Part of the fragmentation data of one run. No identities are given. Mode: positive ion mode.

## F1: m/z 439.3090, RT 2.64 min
m/z 183.151 I 100
m/z 211.146 I 94
m/z 229.156 I 29
m/z 116.073 I 20
m/z 212.149 I 13
m/z 326.206 I 13
m/z 184.155 I 11
m/z 86.099 I 8
m/z 70.069 I 5
m/z 324.231 I 5
m/z 126.059 I 4
m/z 167.150 I 3
m/z 230.160 I 3
m/z 213.155 I 2

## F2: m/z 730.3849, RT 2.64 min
m/z 244.168 I 100
m/z 217.134 I 20
m/z 340.135 I 17
m/z 226.157 I 16
m/z 488.287 I 16
m/z 147.115 I 11
m/z 245.164 I 8
m/z 489.288 I 5
m/z 391.233 I 5
m/z 487.204 I 5
m/z 459.207 I 4
m/z 243.079 I 3
m/z 130.085 I 3
m/z 227.152 I 3

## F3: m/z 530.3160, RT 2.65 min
m/z 229.156 I 100
m/z 155.083 I 32
m/z 383.234 I 28
m/z 286.179 I 27
m/z 245.132 I 23
m/z 217.135 I 14
m/z 120.083 I 12
m/z 230.154 I 11
m/z 284.144 I 11
m/z 127.091 I 11
m/z 302.152 I 9
m/z 70.066 I 8
m/z 218.138 I 7
m/z 287.176 I 5

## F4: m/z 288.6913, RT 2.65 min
m/z 110.074 I 100
m/z 223.157 I 86
m/z 178.137 I 45
m/z 251.152 I 25
m/z 116.072 I 24
m/z 206.132 I 15
m/z 138.067 I 10
m/z 224.160 I 10
m/z 207.136 I 8
m/z 179.140 I 7
m/z 184.072 I 6
m/z 70.068 I 6
m/z 124.082 I 6
m/z 257.130 I 6

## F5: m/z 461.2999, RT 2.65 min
m/z 263.141 I 100
m/z 360.194 I 74
m/z 169.134 I 32
m/z 197.126 I 21
m/z 361.200 I 18
m/z 264.145 I 12
m/z 364.216 I 12
m/z 98.064 I 9
m/z 170.138 I 8
m/z 251.134 I 7
m/z 70.067 I 6
m/z 195.118 I 6
m/z 164.867 I 6
m/z 149.061 I 6

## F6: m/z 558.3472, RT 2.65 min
m/z 360.194 I 100
m/z 263.140 I 65
m/z 361.195 I 15
m/z 264.141 I 13
m/z 171.149 I 7
m/z 195.113 I 5
m/z 326.210 I 4
m/z 199.149 I 4
m/z 229.152 I 4
m/z 70.070 I 4
m/z 126.059 I 4
m/z 230.159 I 4
m/z 166.087 I 3
m/z 362.196 I 3

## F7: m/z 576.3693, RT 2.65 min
m/z 223.154 I 100
m/z 251.150 I 94
m/z 211.146 I 76
m/z 183.151 I 50
m/z 178.137 I 36
m/z 110.072 I 29
m/z 326.212 I 27
m/z 116.072 I 18
m/z 252.152 I 17
m/z 229.160 I 16
m/z 461.292 I 14
m/z 224.160 I 9
m/z 179.140 I 8
m/z 324.227 I 8

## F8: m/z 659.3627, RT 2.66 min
m/z 344.181 I 100
m/z 169.098 I 32
m/z 227.102 I 20
m/z 345.185 I 15
m/z 247.132 I 15
m/z 316.162 I 13
m/z 199.110 I 13
m/z 245.127 I 13
m/z 229.113 I 11
m/z 491.255 I 10
m/z 120.085 I 9
m/z 217.136 I 7
m/z 413.219 I 6
m/z 141.105 I 6

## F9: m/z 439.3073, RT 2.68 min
m/z 211.146 I 100
m/z 183.152 I 91
m/z 229.155 I 40
m/z 116.074 I 17
m/z 326.206 I 16
m/z 70.069 I 15
m/z 184.150 I 14
m/z 98.065 I 10
m/z 86.099 I 10
m/z 212.150 I 8
m/z 324.234 I 5
m/z 327.214 I 4
m/z 255.171 I 4
m/z 126.052 I 3

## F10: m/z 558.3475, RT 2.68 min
m/z 360.192 I 100
m/z 263.141 I 80
m/z 361.195 I 17
m/z 171.151 I 9
m/z 264.144 I 9
m/z 195.112 I 6
m/z 199.146 I 4
m/z 362.200 I 4
m/z 70.069 I 3
m/z 167.118 I 3
m/z 326.205 I 2

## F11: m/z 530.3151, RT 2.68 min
m/z 229.157 I 100
m/z 155.084 I 33
m/z 383.231 I 25
m/z 286.177 I 25
m/z 127.088 I 15
m/z 217.136 I 15
m/z 120.085 I 15
m/z 230.159 I 13
m/z 245.128 I 12
m/z 302.151 I 9
m/z 183.155 I 8
m/z 240.174 I 7
m/z 284.137 I 6
m/z 252.135 I 6

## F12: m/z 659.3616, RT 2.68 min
m/z 344.183 I 100
m/z 227.106 I 37
m/z 169.098 I 24
m/z 199.109 I 18
m/z 229.119 I 17
m/z 345.186 I 16
m/z 491.253 I 16
m/z 316.165 I 13
m/z 141.104 I 12
m/z 245.124 I 8
m/z 217.135 I 7
m/z 247.134 I 6
m/z 326.177 I 6
m/z 120.085 I 6

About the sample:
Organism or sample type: Pseudomonas aeruginosa
Acquired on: microTOF LC
Strain: PA14
Genotype: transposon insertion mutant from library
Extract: ethyl acetate/methanol
Study: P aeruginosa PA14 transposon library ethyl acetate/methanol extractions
